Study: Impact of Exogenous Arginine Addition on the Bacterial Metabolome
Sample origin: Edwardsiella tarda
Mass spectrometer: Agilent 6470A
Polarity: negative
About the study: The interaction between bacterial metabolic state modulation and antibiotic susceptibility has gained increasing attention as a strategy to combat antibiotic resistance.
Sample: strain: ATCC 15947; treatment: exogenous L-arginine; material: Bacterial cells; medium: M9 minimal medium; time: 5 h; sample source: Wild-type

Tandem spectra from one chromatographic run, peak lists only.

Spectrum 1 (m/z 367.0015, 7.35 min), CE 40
moz = [346.996, 326.988, 316.985, 306.983, 299.125, 240.988, 178.991, 103.020, 102.956, 78.958, 67.982, 51.956]
intensity = [105, 108, 63, 89, 72, 61, 66, 57, 62, 999, 54, 62]

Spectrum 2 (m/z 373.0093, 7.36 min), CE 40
moz = [352.986, 332.997, 312.991, 304.982, 304.915, 302.987, 292.983, 289.006, 266.986, 264.989, 248.995, 228.989, 224.863, 204.990, 203.839, 174.955, 146.960, 122.051]
intensity = [999, 565, 483, 331, 660, 242, 355, 236, 480, 561, 474, 797, 474, 247, 220, 844, 734, 202]

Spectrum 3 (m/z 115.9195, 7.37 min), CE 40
moz = [115.920, 100.925, 99.925]
intensity = [999, 15, 348]

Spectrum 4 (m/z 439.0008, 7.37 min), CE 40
moz = [418.986, 398.993, 378.985, 338.989, 271.221, 270.215, 269.211, 252.205, 218.973, 218.945, 185.020, 166.923, 113.895, 110.984, 78.958]
intensity = [63, 55, 92, 53, 195, 999, 420, 90, 208, 203, 65, 62, 46, 60, 101]

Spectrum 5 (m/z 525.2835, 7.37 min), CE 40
moz = [525.284, 484.988, 464.981, 444.997, 424.982, 418.976, 404.987, 297.243, 297.000, 279.233, 276.990, 268.945, 224.866, 224.844, 218.141, 218.107, 218.101, 174.957, 169.794, 152.995, 126.895, 78.958]
intensity = [583, 88, 99, 106, 108, 96, 95, 999, 93, 125, 76, 88, 93, 90, 162, 188, 186, 107, 93, 233, 89, 96]

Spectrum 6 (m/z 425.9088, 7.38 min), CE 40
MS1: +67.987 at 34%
moz = [402.784, 318.025, 221.946, 218.258, 218.231, 208.068, 112.985]
intensity = [176, 140, 270, 365, 999, 128, 399]

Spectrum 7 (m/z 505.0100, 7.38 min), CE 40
moz = [505.005, 484.993, 444.997, 437.230, 340.984, 269.212, 263.879, 251.202, 242.940, 230.967, 219.272, 185.021, 174.955, 168.858, 167.010, 164.927, 153.095, 78.958]
intensity = [112, 55, 47, 543, 42, 999, 37, 105, 37, 38, 171, 43, 88, 36, 43, 125, 35, 86]

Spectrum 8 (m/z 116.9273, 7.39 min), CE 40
moz = [116.928, 100.925, 99.925]
intensity = [999, 30, 169]

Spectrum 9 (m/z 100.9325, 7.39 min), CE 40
moz = [100.932, 86.000, 60.975, 57.033, 50.914]
intensity = [999, 61, 8, 10, 7]

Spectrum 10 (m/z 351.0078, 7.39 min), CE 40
moz = [330.983, 310.993, 290.987, 285.935, 283.151, 270.997, 244.985, 226.994, 218.220, 178.992, 116.994, 96.959, 78.958, 75.976]
intensity = [177, 161, 275, 82, 98, 102, 118, 109, 999, 123, 90, 146, 118, 79]

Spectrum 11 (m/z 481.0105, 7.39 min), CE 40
moz = [460.995, 400.983, 285.242, 283.228, 253.217, 224.876, 78.958]
intensity = [348, 445, 518, 838, 999, 516, 502]

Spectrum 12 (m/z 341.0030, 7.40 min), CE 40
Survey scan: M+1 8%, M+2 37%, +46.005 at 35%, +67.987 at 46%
moz = [320.994, 300.988, 280.984, 254.986, 252.989, 236.995, 218.773, 218.746, 216.989, 98.955, 96.959]
intensity = [366, 515, 262, 219, 575, 598, 999, 987, 957, 208, 712]

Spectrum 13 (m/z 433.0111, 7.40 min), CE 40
moz = [412.992, 392.989, 372.986, 352.989, 297.901, 284.974, 268.945, 240.990, 160.976, 78.958, 61.017]
intensity = [268, 176, 276, 214, 225, 999, 510, 237, 194, 173, 150]

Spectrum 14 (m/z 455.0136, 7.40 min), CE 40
moz = [434.996, 414.991, 350.845, 326.987, 310.993, 290.987, 287.225, 252.267, 243.005, 220.776, 112.984]
intensity = [345, 377, 241, 248, 234, 323, 229, 217, 215, 999, 233]

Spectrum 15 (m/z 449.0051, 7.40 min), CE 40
moz = [428.981, 409.003, 388.981, 340.977, 314.981, 300.989, 218.772, 209.232, 152.994, 78.958, 72.066]
intensity = [130, 176, 270, 135, 162, 132, 999, 162, 263, 144, 130]

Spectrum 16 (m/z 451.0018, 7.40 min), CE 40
moz = [410.988, 390.984, 329.227, 309.764, 283.758, 283.229, 253.217, 224.861, 152.995, 142.885, 110.974, 78.958]
intensity = [364, 379, 238, 230, 212, 999, 697, 305, 241, 194, 353, 389]

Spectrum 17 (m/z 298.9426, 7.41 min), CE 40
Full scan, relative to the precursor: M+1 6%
moz = [298.943, 278.983, 259.000, 250.995, 238.994, 219.776, 219.750, 218.987, 205.158, 190.992, 187.961, 187.942, 152.995, 142.884, 116.994, 99.925, 98.954, 94.924, 79.956, 78.958, 56.005]
intensity = [999, 136, 40, 32, 60, 55, 91, 37, 21, 39, 23, 30, 27, 23, 34, 32, 75, 52, 175, 24, 20]

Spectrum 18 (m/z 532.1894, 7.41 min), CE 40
moz = [464.287, 464.208, 449.381, 396.216, 296.267, 295.265, 275.865, 267.232, 199.169, 167.011, 152.995, 78.958]
intensity = [413, 102, 53, 502, 543, 104, 50, 102, 999, 51, 97, 196]

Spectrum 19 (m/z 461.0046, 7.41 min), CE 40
moz = [440.987, 248.099, 218.130, 218.103, 194.914, 162.202, 129.913, 115.919]
intensity = [219, 153, 594, 999, 144, 136, 155, 129]

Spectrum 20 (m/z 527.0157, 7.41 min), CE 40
moz = [507.009, 436.968, 426.986, 346.919, 295.265, 267.233, 219.179, 152.995, 127.841, 111.913, 84.930, 78.958, 69.030]
intensity = [119, 164, 136, 999, 332, 189, 982, 398, 115, 119, 116, 269, 107]

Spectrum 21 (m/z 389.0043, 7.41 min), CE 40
moz = [368.987, 348.995, 328.993, 308.995, 302.985, 300.990, 288.991, 274.883, 264.992, 219.190, 219.149, 219.110, 206.896, 162.022, 137.829, 129.943, 116.927]
intensity = [722, 486, 999, 558, 687, 526, 429, 415, 536, 597, 744, 388, 586, 455, 421, 409, 732]

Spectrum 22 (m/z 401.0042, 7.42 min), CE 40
moz = [380.993, 360.990, 340.986, 332.761, 290.989, 268.709, 264.854, 218.198, 112.984, 61.987]
intensity = [147, 189, 357, 102, 124, 88, 94, 999, 365, 170]

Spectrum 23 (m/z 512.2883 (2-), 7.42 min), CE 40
moz = [757.341, 610.658, 512.289, 472.986, 268.237, 267.233, 263.608, 218.355, 215.907, 189.617, 152.995, 104.952, 102.956, 100.533, 78.958]
intensity = [128, 58, 526, 60, 65, 999, 50, 612, 54, 58, 372, 65, 116, 52, 133]

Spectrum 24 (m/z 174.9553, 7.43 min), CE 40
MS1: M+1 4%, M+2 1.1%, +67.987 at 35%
moz = [174.955, 160.976, 146.960, 118.965]
intensity = [136, 46, 999, 358]

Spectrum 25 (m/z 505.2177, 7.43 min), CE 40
moz = [487.022, 484.993, 465.000, 437.230, 269.212, 251.202, 222.930, 174.956, 167.011, 164.926, 136.931, 104.963, 78.958, 69.075]
intensity = [100, 115, 67, 709, 999, 75, 57, 70, 92, 192, 82, 58, 101, 56]

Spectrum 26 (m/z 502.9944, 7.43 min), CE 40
moz = [502.998, 267.233, 224.878, 224.856, 218.247, 218.202]
intensity = [362, 786, 265, 406, 999, 264]

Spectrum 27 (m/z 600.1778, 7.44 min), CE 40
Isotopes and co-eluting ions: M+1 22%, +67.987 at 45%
moz = [464.276, 464.204, 396.216, 340.671, 313.375, 296.266, 199.170, 117.060, 112.984, 78.958]
intensity = [74, 191, 441, 46, 54, 85, 999, 51, 130, 111]

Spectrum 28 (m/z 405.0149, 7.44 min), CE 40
moz = [384.985, 364.986, 344.992, 324.991, 301.010, 281.002, 268.868, 240.990, 200.880, 178.168, 172.885, 132.979, 95.945, 58.918]
intensity = [427, 514, 262, 449, 272, 322, 867, 718, 999, 222, 480, 252, 193, 225]

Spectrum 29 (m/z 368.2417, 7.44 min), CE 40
moz = [368.240, 348.996, 336.287, 302.840, 301.262, 300.255, 285.849, 232.915, 224.860, 216.987, 174.955, 164.926, 152.869, 136.931, 77.983]
intensity = [390, 85, 82, 76, 87, 999, 81, 107, 141, 79, 108, 352, 77, 80, 66]

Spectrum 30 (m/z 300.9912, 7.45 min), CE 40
moz = [300.993, 281.005, 280.982, 260.997, 254.248, 252.991, 240.990, 232.983, 197.003, 174.954, 164.927, 146.960, 136.931, 116.995, 78.958, 70.075]
intensity = [617, 142, 228, 234, 185, 186, 429, 146, 162, 148, 999, 134, 459, 162, 683, 101]

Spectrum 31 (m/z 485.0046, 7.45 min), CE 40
moz = [484.998, 236.999, 221.985, 163.107, 150.001, 88.004, 78.958, 56.990]
intensity = [936, 264, 999, 275, 221, 249, 524, 279]

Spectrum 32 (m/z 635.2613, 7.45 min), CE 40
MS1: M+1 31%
moz = [635.262, 407.220, 253.216, 219.878, 219.854, 171.005, 158.977, 152.995, 126.977, 96.968, 78.958]
intensity = [326, 91, 87, 260, 59, 361, 86, 693, 35, 68, 999]

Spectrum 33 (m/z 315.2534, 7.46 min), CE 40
moz = [315.253, 313.239, 294.980, 274.993, 266.985, 228.988, 221.863, 221.838, 178.963, 178.948, 152.824, 150.953, 112.985, 110.974]
intensity = [999, 66, 155, 142, 126, 122, 117, 141, 84, 165, 56, 88, 100, 511]

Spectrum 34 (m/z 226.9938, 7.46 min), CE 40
moz = [226.993, 218.748, 207.006, 206.986, 178.992, 168.879, 162.998, 159.979, 158.978, 149.032, 142.991, 131.983, 130.982, 114.987, 102.987, 92.994, 86.992, 70.998, 64.900, 51.949]
intensity = [167, 194, 48, 50, 100, 36, 107, 49, 999, 35, 140, 36, 842, 132, 128, 93, 107, 78, 34, 46]

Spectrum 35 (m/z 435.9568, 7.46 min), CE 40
moz = [435.955, 359.269, 346.921, 311.974, 300.253, 297.894, 269.212, 268.237, 268.200, 267.233, 267.197, 218.270, 186.886, 185.021, 176.966, 167.011, 164.928, 160.903, 110.984, 80.964, 78.958, 70.028]
intensity = [215, 40, 107, 239, 74, 42, 409, 152, 60, 999, 380, 55, 36, 61, 41, 151, 44, 39, 92, 81, 140, 38]

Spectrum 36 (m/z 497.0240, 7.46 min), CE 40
moz = [416.987, 362.196, 269.213, 220.158, 152.995, 78.958]
intensity = [232, 170, 581, 999, 209, 199]

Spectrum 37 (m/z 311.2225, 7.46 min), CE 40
moz = [290.982, 242.943, 197.117, 174.955, 146.960, 118.965, 75.007]
intensity = [36, 72, 31, 999, 598, 82, 32]

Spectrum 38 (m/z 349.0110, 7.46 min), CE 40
moz = [328.986, 308.995, 288.991, 268.982, 240.988, 136.898, 108.989, 66.972]
intensity = [999, 449, 579, 249, 390, 254, 261, 220]

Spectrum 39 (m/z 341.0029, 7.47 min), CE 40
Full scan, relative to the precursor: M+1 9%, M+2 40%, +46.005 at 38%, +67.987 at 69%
moz = [329.968, 320.993, 300.988, 290.986, 280.983, 254.984, 252.988, 239.784, 236.996, 216.989, 169.008, 132.112, 98.954, 96.959, 95.080, 78.958, 68.028, 56.923]
intensity = [313, 721, 766, 489, 450, 549, 724, 332, 591, 999, 361, 322, 444, 810, 330, 880, 320, 297]

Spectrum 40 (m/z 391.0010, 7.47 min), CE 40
moz = [350.988, 330.982, 310.985, 302.987, 286.993, 266.986, 264.993, 166.896, 154.126, 81.062, 54.969]
intensity = [546, 999, 350, 536, 733, 758, 433, 341, 365, 363, 353]

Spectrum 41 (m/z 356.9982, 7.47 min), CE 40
moz = [356.993, 336.993, 316.984, 299.875, 266.986, 240.990, 219.051, 219.026, 198.187, 116.995]
intensity = [620, 308, 500, 165, 260, 256, 245, 999, 207, 227]

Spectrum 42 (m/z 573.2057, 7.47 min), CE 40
moz = [505.221, 437.230, 368.888, 300.903, 269.212, 242.239, 224.871, 224.849, 217.978, 217.899, 217.858, 217.776, 206.812, 174.955, 167.010, 165.174, 164.926, 110.984, 78.958, 73.065]
intensity = [300, 999, 308, 251, 831, 217, 269, 328, 197, 688, 509, 244, 206, 451, 245, 198, 433, 288, 614, 250]

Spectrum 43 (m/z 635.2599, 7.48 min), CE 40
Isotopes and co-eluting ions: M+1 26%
moz = [635.259, 407.219, 348.991, 283.329, 253.216, 227.241, 226.964, 171.005, 158.977, 152.995, 96.968, 94.956, 78.958]
intensity = [381, 184, 39, 46, 89, 43, 38, 469, 61, 806, 91, 41, 999]

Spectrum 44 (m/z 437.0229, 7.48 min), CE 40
moz = [269.212, 251.202, 219.792, 185.021, 171.102, 167.010, 155.106, 110.984, 78.958]
intensity = [999, 119, 41, 40, 54, 118, 41, 99, 125]

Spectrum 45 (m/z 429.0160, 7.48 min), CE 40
moz = [417.166, 408.996, 368.987, 340.984, 273.155, 270.941, 200.173, 199.170]
intensity = [736, 803, 939, 918, 645, 827, 999, 832]

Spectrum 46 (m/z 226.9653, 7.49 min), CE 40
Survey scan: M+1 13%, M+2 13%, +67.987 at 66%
moz = [219.110, 219.084, 207.005, 206.986, 186.999, 178.992, 162.998, 158.977, 142.991, 140.995, 130.982, 114.987, 102.987, 92.994, 86.993, 70.998]
intensity = [297, 113, 62, 69, 53, 117, 170, 999, 158, 69, 902, 181, 136, 119, 137, 54]

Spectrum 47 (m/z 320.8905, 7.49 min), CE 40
moz = [300.992, 280.989, 254.988, 252.989, 240.987, 218.917, 218.890, 216.987, 206.897, 184.917, 174.955, 116.927, 92.994, 78.958]
intensity = [76, 73, 86, 133, 91, 250, 376, 74, 70, 91, 72, 999, 104, 94]

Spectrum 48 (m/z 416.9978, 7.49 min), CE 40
moz = [396.991, 376.988, 356.998, 336.992, 252.991, 217.958, 179.065, 144.988, 144.974, 114.975, 51.979]
intensity = [153, 140, 76, 97, 90, 999, 79, 87, 77, 92, 76]

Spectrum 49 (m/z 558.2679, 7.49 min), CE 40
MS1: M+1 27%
moz = [558.268, 461.443, 396.216, 200.174, 199.170, 152.995, 142.145, 80.977, 78.958]
intensity = [377, 86, 465, 68, 999, 142, 67, 63, 205]

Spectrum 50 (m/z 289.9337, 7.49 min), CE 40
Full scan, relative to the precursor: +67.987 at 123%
moz = [271.003, 221.947, 219.255, 219.228, 174.955, 123.835, 112.985, 103.919, 79.032, 73.970]
intensity = [333, 312, 999, 920, 284, 246, 310, 487, 246, 257]

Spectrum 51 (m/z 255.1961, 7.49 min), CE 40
moz = [255.196, 235.000, 224.856, 223.026, 221.179, 214.993, 211.111, 194.987, 187.000, 170.987, 140.995, 101.956, 92.995]
intensity = [999, 140, 154, 208, 119, 312, 130, 137, 131, 180, 106, 80, 292]

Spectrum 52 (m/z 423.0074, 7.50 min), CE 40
moz = [402.984, 382.993, 342.980, 314.985, 278.985, 255.232, 254.222, 227.201, 218.825, 218.799, 152.995, 89.086, 78.958, 57.900]
intensity = [254, 323, 193, 195, 224, 324, 273, 191, 340, 999, 616, 182, 399, 155]

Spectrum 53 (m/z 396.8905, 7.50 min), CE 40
moz = [221.086, 200.173, 199.170, 192.928, 171.005, 152.995, 146.923, 90.932, 78.958]
intensity = [50, 122, 999, 86, 55, 61, 55, 79, 244]

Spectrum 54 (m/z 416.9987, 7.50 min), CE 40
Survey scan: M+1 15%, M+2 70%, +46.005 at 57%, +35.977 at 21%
moz = [396.991, 376.991, 290.985, 248.997, 219.908, 219.881]
intensity = [551, 485, 275, 331, 999, 802]

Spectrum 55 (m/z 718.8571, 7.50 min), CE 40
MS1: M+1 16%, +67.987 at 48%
moz = [694.684, 378.921, 310.932, 242.944, 238.000, 176.107, 174.955, 146.961, 116.074, 95.012]
intensity = [123, 277, 231, 230, 90, 86, 999, 338, 79, 85]

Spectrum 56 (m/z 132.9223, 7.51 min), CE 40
moz = [132.922, 117.917, 116.919, 115.920, 100.932]
intensity = [94, 55, 79, 999, 43]

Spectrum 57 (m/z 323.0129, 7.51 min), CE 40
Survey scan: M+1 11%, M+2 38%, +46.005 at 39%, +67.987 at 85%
moz = [302.983, 283.001, 262.994, 234.998, 219.812, 219.005, 216.989, 212.872, 198.998, 162.064, 154.991, 146.960, 67.997]
intensity = [704, 282, 252, 204, 999, 194, 204, 148, 249, 148, 141, 211, 137]

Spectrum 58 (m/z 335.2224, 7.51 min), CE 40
moz = [335.223, 332.120, 314.989, 294.981, 267.195, 266.987, 198.931, 178.991, 133.012, 130.943, 116.995, 115.919, 100.932, 86.972, 85.877, 85.031]
intensity = [999, 61, 234, 109, 66, 103, 112, 50, 56, 756, 61, 698, 200, 49, 50, 45]

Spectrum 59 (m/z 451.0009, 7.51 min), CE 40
moz = [410.983, 306.980, 284.222, 283.227, 261.825, 253.217, 224.863, 152.995, 146.104, 110.975, 100.039, 78.958]
intensity = [318, 328, 437, 673, 260, 999, 492, 506, 226, 613, 695, 494]

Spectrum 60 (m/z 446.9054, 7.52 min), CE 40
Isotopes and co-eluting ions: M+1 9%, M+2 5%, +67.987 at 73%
moz = [310.932, 242.943, 217.835, 217.808, 174.955, 146.960, 118.965]
intensity = [50, 391, 230, 62, 999, 506, 43]

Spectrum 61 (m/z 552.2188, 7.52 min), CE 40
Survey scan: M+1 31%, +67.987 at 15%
moz = [484.231, 463.162, 236.768, 227.159, 217.868, 96.968, 78.958]
intensity = [500, 49, 41, 42, 530, 52, 999]

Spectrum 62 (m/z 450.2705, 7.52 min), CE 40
moz = [450.266, 284.223, 283.230, 253.216, 241.810, 229.937, 219.275, 112.840, 110.974, 100.039]
intensity = [266, 937, 212, 810, 210, 192, 999, 150, 217, 771]

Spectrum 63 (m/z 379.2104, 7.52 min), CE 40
moz = [242.943, 218.784, 174.955, 146.960, 118.965, 75.008]
intensity = [233, 87, 999, 518, 70, 37]
